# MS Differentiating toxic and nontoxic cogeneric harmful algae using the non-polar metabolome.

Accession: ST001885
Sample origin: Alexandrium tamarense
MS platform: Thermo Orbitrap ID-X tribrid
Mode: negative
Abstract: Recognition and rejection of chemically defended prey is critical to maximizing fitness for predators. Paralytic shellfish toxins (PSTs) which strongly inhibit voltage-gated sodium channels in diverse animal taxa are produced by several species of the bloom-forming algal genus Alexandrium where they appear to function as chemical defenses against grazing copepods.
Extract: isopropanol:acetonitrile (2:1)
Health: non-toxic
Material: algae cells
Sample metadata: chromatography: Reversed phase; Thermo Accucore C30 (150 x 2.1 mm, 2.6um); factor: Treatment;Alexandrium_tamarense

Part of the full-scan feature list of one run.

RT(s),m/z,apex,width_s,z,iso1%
363,451.039,8.3e4,19,-,-
363,987.544,8.2e4,4,-,-
363,341.145,7.9e4,21,-,-
363,565.047,7.8e4,24,-,-
364,212.911,1.2e5,12,-,-
364,368.999,9.7e4,14,-,-
364,593.082,7.8e4,18,-,-
364,236.996,7.8e4,23,-,-
364,401.005,7.6e4,8,-,-
364,479.014,7.6e4,7,-,-
364,264.991,7.1e4,43,-,-
364,405.017,1.4e5,42,-,-
365,345.104,1.5e5,22,-,-
365,204.989,1.3e5,22,-,-
365,719.594,1.2e5,4,1,52
365,341.004,1.7e5,44,-,-
365,194.989,9.4e4,22,-,-
365,218.989,8.2e4,25,-,-
367,749.499,9.0e4,4,1,46
367,744.557,2.3e5,3,1,35
367,762.548,2.3e5,4,1,34
367,729.541,9.1e4,3,-,-
367,709.574,8.6e4,3,-,-
367,247.000,7.9e4,53,-,-
367,619.019,7.3e4,23,-,-
368,638.553,3.0e5,4,1,45
368,706.541,1.3e5,3,1,38
368,826.560,9.6e4,4,1,48
368,1142.098,8.9e4,3,-,-
368,860.735,7.5e4,2,-,-
368,752.531,2.9e5,4,1,34
368,1170.089,2.2e5,3,1,71
368,712.551,1.8e5,4,1,33
368,681.512,1.7e5,4,1,46
368,808.570,1.3e5,3,1,36
368,776.564,1.1e5,3,-,-
368,1563.135,9.5e4,6,1,151
368,637.557,9.1e4,3,-,-
368,351.008,7.8e4,3,-,-
369,724.540,3.5e5,4,1,42
